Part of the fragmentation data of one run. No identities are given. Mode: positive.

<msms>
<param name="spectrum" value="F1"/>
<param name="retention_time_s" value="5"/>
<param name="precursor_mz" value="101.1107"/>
<mzs>55.0574 56.0557 56.0706 59.0615 84.0871</mzs>
<intensities>37 55 7 73 100</intensities>
</msms>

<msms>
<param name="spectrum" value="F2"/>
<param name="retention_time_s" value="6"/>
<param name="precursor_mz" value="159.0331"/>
<mzs>54.9876 98.9757 159.0331</mzs>
<intensities>11 100 5</intensities>
</msms>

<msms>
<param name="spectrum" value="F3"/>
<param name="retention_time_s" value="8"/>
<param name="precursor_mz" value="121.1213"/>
<mzs>61.0637 103.1108 121.1180</mzs>
<intensities>100 11 83</intensities>
</msms>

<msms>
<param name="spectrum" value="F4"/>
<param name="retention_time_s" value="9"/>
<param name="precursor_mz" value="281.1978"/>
<mzs>98.9753 112.9240 127.0877 158.9997 159.0330 160.9920 161.0350 194.9271 198.1637 236.9314</mzs>
<intensities>20 4 18 25 30 10 100 11 6 18</intensities>
</msms>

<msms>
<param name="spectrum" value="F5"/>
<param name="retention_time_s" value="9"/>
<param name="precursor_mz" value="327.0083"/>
<mzs>98.9837 174.9942 250.9986 327.0047</mzs>
<intensities>20 7 70 100</intensities>
</msms>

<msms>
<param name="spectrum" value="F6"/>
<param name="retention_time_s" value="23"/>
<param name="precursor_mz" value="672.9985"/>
<mzs>262.9792 344.9833 427.0011 508.9926 590.9923 673.0037</mzs>
<intensities>20 66 8 31 3 100</intensities>
</msms>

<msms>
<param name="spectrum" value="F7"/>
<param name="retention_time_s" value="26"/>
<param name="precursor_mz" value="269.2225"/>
<mzs>104.9923 109.1084 152.1086 186.9917 187.0084 269.2196</mzs>
<intensities>12 19 7 56 12 100</intensities>
</msms>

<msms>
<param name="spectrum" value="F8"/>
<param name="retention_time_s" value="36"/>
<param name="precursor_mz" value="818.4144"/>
<mzs>119.0857 387.1798 404.2079 415.2093 432.2393 818.4072</mzs>
<intensities>9 19 21 100 69 60</intensities>
</msms>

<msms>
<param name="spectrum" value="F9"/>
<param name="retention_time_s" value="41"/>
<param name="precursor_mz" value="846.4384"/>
<mzs>119.0841 281.1483 415.2104 432.2343 846.4274</mzs>
<intensities>15 8 100 56 23</intensities>
</msms>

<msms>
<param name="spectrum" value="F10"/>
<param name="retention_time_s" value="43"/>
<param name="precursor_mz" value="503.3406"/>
<mzs>88.1132 89.0789 89.1198</mzs>
<intensities>100 10 32</intensities>
</msms>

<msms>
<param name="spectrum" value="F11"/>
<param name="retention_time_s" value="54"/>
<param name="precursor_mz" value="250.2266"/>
<mzs>166.1320 208.1802 250.2265</mzs>
<intensities>5 28 100</intensities>
</msms>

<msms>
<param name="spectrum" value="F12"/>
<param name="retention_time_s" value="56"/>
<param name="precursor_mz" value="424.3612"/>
<mzs>84.0784 89.0642 239.1479 407.3351 424.3569</mzs>
<intensities>4 4 27 62 100</intensities>
</msms>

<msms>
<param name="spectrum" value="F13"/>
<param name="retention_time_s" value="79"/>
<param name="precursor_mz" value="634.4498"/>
<mzs>88.1138 102.1315 617.3928 617.4323 617.4559 634.4521</mzs>
<intensities>2 1 5 11 2 100</intensities>
</msms>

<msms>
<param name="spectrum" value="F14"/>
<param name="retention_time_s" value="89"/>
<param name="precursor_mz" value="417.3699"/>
<mzs>88.1121 89.1135 130.8834 190.9409 190.9491 192.8854 208.9491 232.9905 258.9501 335.1316</mzs>
<intensities>100 25 12 22 7 29 15 32 25 29</intensities>
</msms>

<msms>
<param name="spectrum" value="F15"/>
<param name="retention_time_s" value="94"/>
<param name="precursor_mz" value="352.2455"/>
<mzs>59.0661 81.0200 88.1130 167.0902 191.0863 194.1120 231.9270 245.9281 247.9798 274.9319 279.0954 310.1787 310.1874 350.2229</mzs>
<intensities>39 10 11 44 31 24 69 71 72 75 38 60 100 85</intensities>
</msms>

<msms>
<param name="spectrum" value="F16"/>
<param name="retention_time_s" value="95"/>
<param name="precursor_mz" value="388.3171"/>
<mzs>59.0640 60.0821 129.0528 129.0577 241.1770 259.1907 286.9171 328.0846 371.2296 371.3231 388.3191</mzs>
<intensities>20 4 3 7 8 9 14 17 23 35 100</intensities>
</msms>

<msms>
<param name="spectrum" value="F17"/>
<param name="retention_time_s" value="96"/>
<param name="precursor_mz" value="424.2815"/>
<mzs>155.0132 239.1456 319.9771 407.2526 407.3497 424.2818</mzs>
<intensities>21 38 5 100 10 51</intensities>
</msms>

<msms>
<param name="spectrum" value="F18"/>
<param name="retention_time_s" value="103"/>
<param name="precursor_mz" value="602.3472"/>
<mzs>100.1138 503.2414 602.3482</mzs>
<intensities>5 14 100</intensities>
</msms>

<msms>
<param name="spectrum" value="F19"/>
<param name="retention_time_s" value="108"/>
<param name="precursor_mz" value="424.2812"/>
<mzs>239.1486 407.2538 407.3352 424.2850</mzs>
<intensities>72 100 97 86</intensities>
</msms>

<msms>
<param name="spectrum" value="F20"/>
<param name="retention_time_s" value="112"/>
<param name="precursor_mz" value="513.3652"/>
<mzs>184.0676 185.0775 327.2058 392.9196 496.2446 513.3646</mzs>
<intensities>4 17 24 11 3 100</intensities>
</msms>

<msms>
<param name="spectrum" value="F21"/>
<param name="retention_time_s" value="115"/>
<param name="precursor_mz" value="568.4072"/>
<mzs>184.0732 492.3432 510.3555 568.4094</mzs>
<intensities>10 6 100 18</intensities>
</msms>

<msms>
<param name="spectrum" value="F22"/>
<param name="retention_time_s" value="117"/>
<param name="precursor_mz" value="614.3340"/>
<mzs>451.2145 473.2639 532.3030 532.3372</mzs>
<intensities>31 11 34 100</intensities>
</msms>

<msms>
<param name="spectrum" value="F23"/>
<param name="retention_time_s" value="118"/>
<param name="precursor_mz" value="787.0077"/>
<mzs>473.2646 532.3450 725.2656 787.0045</mzs>
<intensities>56 100 16 91</intensities>
</msms>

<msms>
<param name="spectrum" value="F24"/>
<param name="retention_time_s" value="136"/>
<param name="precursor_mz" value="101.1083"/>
<mzs>55.0564 56.0607 56.0754 59.0634 60.0838 84.0906 101.1115</mzs>
<intensities>12 12 2 21 2 20 100</intensities>
</msms>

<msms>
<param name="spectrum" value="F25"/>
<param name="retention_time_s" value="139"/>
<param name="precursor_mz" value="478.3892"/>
<mzs>88.0762 88.1107 478.3844</mzs>
<intensities>2 16 100</intensities>
</msms>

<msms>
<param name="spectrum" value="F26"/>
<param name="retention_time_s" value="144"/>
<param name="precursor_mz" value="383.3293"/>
<mzs>112.9217 130.9348 154.9361 172.9808 262.8965 262.9217 262.9526 322.9881 323.2238 339.0015 383.3347</mzs>
<intensities>10 21 11 16 11 11 15 19 4 12 100</intensities>
</msms>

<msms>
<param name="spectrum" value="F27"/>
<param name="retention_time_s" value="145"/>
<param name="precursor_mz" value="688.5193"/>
<mzs>227.1280 503.3034 688.5170</mzs>
<intensities>1 21 100</intensities>
</msms>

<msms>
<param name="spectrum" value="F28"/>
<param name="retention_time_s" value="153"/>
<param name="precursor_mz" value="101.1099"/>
<mzs>55.0627 56.0574 59.0646 84.0905 101.1106</mzs>
<intensities>36 4 8 45 100</intensities>
</msms>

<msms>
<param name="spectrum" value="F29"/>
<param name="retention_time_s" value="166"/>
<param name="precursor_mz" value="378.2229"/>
<mzs>98.9769 182.0983 256.9610 257.9653 279.0882 318.0166 378.2236</mzs>
<intensities>6 7 15 32 6 3 100</intensities>
</msms>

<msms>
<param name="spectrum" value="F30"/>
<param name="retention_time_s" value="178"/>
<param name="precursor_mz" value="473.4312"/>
<mzs>88.0742 88.1134 438.3423 473.4298</mzs>
<intensities>4 31 3 100</intensities>
</msms>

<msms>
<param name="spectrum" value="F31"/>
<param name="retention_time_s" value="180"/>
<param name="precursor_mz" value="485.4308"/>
<mzs>100.1119 172.9791 485.4326</mzs>
<intensities>25 2 100</intensities>
</msms>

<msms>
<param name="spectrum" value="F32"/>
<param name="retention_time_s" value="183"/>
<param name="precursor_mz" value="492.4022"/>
<mzs>101.1133 102.1284 251.0536 307.1090 363.1763 419.2354 433.2616 433.2834 475.2984 492.3952</mzs>
<intensities>3 48 13 6 52 64 30 20 74 100</intensities>
</msms>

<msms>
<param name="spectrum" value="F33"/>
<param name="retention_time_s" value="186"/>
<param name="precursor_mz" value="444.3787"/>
<mzs>59.0666 100.1144 310.2006 310.2186 315.1827 384.2567</mzs>
<intensities>29 84 15 100 8 43</intensities>
</msms>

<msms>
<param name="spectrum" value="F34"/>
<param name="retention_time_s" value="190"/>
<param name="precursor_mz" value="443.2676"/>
<mzs>309.2071 383.2501</mzs>
<intensities>100 61</intensities>
</msms>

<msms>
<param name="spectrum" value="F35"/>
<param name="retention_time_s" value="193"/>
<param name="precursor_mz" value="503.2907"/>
<mzs>309.2050 383.2513 443.2673 503.2840</mzs>
<intensities>22 16 100 6</intensities>
</msms>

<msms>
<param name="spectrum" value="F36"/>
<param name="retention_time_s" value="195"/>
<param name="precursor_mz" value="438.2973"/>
<mzs>112.9971 169.0249 253.2600 421.2718 438.2985</mzs>
<intensities>7 31 5 100 36</intensities>
</msms>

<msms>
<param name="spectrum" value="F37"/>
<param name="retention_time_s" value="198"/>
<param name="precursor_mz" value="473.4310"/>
<mzs>88.0735 88.1129 413.2621 473.4310</mzs>
<intensities>4 41 22 100</intensities>
</msms>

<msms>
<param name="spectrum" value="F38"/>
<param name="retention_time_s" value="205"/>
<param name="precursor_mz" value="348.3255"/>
<mzs>98.9857 174.9906 176.9906 252.9843 253.0102 331.0002 348.3235</mzs>
<intensities>34 31 5 9 16 100 19</intensities>
</msms>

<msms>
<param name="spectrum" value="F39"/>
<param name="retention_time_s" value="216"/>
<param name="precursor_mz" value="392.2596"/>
<mzs>114.1352 149.0228 150.0249 167.0336 168.0365 262.1492 271.9420 279.1630 280.1646 357.9476</mzs>
<intensities>5 100 49 27 11 12 17 14 23 5</intensities>
</msms>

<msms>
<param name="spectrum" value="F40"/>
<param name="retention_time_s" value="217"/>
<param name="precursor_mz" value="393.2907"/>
<mzs>113.1268 113.1320 149.0240 150.0256 151.0272 167.0280 167.0387 168.0355 169.0418 255.9093 262.1629 271.9373 271.9466 272.9448 279.1628 280.1718 281.1638 393.2916</mzs>
<intensities>4 7 44 68 48 3 7 10 4 6 12 5 6 21 6 17 15 100</intensities>
</msms>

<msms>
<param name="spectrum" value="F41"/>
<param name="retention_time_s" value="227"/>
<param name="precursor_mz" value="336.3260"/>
<mzs>319.2974 336.3263</mzs>
<intensities>14 100</intensities>
</msms>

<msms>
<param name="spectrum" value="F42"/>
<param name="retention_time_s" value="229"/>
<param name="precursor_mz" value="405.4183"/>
<mzs>237.2364 241.0230 405.4165</mzs>
<intensities>4 21 100</intensities>
</msms>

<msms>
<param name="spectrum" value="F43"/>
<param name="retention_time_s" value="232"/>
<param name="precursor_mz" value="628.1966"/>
<mzs>207.0298 221.0760 223.0654 266.9981 281.0524 297.0916 341.0133 341.0280 355.0709 371.1039 429.0856 445.1137 445.1368 523.9838 593.1652 593.1912 611.1586 611.1846 628.2000</mzs>
<intensities>6 4 19 14 20 5 14 5 72 99 10 22 14 5 4 4 14 5 100</intensities>
</msms>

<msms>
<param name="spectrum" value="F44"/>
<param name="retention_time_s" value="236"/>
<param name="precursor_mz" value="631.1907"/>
<mzs>207.0265 208.0411 225.0635 267.9875 268.9893 281.0467 283.0573 284.7899 297.0851 344.0165 355.0668 357.0649 357.0902 358.0684 371.0964 372.0950 373.0964 374.1079 447.1128 448.1221 510.9801 631.1956</mzs>
<intensities>2 2 8 8 13 26 9 12 3 6 10 20 3 33 23 20 17 47 26 7 8 100</intensities>
</msms>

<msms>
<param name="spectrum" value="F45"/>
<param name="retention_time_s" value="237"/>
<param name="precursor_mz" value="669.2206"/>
<mzs>59.0633 510.7568 608.9998 609.0399 669.2209</mzs>
<intensities>12 19 5 11 100</intensities>
</msms>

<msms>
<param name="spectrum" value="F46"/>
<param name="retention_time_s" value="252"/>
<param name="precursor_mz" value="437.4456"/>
<mzs>88.1147 100.1139 127.0857 149.0224 150.0276 256.9666 272.9098 280.1709 282.2763 317.0288 338.3385 350.3423 392.2877 419.2675 437.4416</mzs>
<intensities>45 28 9 31 5 54 14 28 19 10 64 21 100 6 88</intensities>
</msms>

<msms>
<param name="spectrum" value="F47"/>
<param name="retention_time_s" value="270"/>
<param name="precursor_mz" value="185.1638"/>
<mzs>84.0786 126.0891 185.1643</mzs>
<intensities>21 17 100</intensities>
</msms>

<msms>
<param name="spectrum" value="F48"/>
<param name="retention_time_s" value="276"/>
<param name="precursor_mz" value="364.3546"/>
<mzs>83.0887 84.0849 88.1132 111.0810 199.9695 222.1591 239.1035 262.0816 281.2038 364.3552</mzs>
<intensities>1 9 5 5 7 2 5 5 3 100</intensities>
</msms>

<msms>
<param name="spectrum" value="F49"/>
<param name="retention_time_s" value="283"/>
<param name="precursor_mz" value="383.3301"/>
<mzs>88.1126 130.9347 172.9733 172.9842 218.9138 219.0208 256.9661 262.8972 322.9595 322.9880 323.0242 338.9927 383.3330</mzs>
<intensities>1 6 2 3 2 3 2 3 15 21 1 4 100</intensities>
</msms>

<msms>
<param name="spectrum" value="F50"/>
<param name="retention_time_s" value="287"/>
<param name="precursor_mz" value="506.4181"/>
<mzs>88.1119 88.1177 102.1285</mzs>
<intensities>100 12 27</intensities>
</msms>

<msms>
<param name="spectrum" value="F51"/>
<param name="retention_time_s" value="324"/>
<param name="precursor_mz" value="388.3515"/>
<mzs>88.1138 100.1158 129.0533 259.1858 328.0778 371.3186 388.3539</mzs>
<intensities>5 12 8 8 9 74 100</intensities>
</msms>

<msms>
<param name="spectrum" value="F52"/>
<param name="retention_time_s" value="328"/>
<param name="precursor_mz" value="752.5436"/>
<mzs>100.1148 752.5419</mzs>
<intensities>6 100</intensities>
</msms>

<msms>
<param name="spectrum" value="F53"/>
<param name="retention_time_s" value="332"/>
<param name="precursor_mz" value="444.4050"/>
<mzs>139.1133 185.1158 203.1243 297.2439 315.2573 427.3767</mzs>
<intensities>6 39 9 5 18 100</intensities>
</msms>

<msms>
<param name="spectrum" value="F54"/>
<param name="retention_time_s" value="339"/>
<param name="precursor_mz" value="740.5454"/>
<mzs>88.1129 350.3433 551.5060 740.5488</mzs>
<intensities>10 3 33 100</intensities>
</msms>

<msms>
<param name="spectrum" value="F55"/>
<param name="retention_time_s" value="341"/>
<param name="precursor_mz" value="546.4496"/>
<mzs>100.1128 229.0714 546.4522</mzs>
<intensities>16 3 100</intensities>
</msms>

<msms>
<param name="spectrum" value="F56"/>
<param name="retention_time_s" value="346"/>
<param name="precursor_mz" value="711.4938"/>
<mzs>59.0657 413.2759 651.2955 711.4984</mzs>
<intensities>6 4 8 100</intensities>
</msms>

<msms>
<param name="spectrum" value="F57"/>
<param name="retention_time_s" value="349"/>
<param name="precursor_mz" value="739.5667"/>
<mzs>59.0647 146.9859 556.4918 556.5153 680.5248 739.5709</mzs>
<intensities>5 3 9 24 13 100</intensities>
</msms>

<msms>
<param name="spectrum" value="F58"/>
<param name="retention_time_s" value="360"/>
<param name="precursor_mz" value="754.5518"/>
<mzs>565.5172 737.5327 754.5481</mzs>
<intensities>100 12 13</intensities>
</msms>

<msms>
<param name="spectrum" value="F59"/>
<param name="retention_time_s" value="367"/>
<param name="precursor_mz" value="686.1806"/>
<mzs>207.0328 223.0651 281.0533 297.0822 355.0670 355.0854 355.1095 371.1042 686.1907</mzs>
<intensities>7 5 16 5 34 6 3 31 100</intensities>
</msms>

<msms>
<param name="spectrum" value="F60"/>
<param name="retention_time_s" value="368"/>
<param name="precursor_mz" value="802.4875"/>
<mzs>223.9691 389.1871 445.2047 463.2171 532.2305 579.5481 715.4255 715.4573 715.4918 802.4937</mzs>
<intensities>5 2 12 3 17 3 3 32 2 100</intensities>
</msms>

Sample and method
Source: Rattus norvegicus
Run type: standard
Material: lipid standards
Method: positive mode
Dataset: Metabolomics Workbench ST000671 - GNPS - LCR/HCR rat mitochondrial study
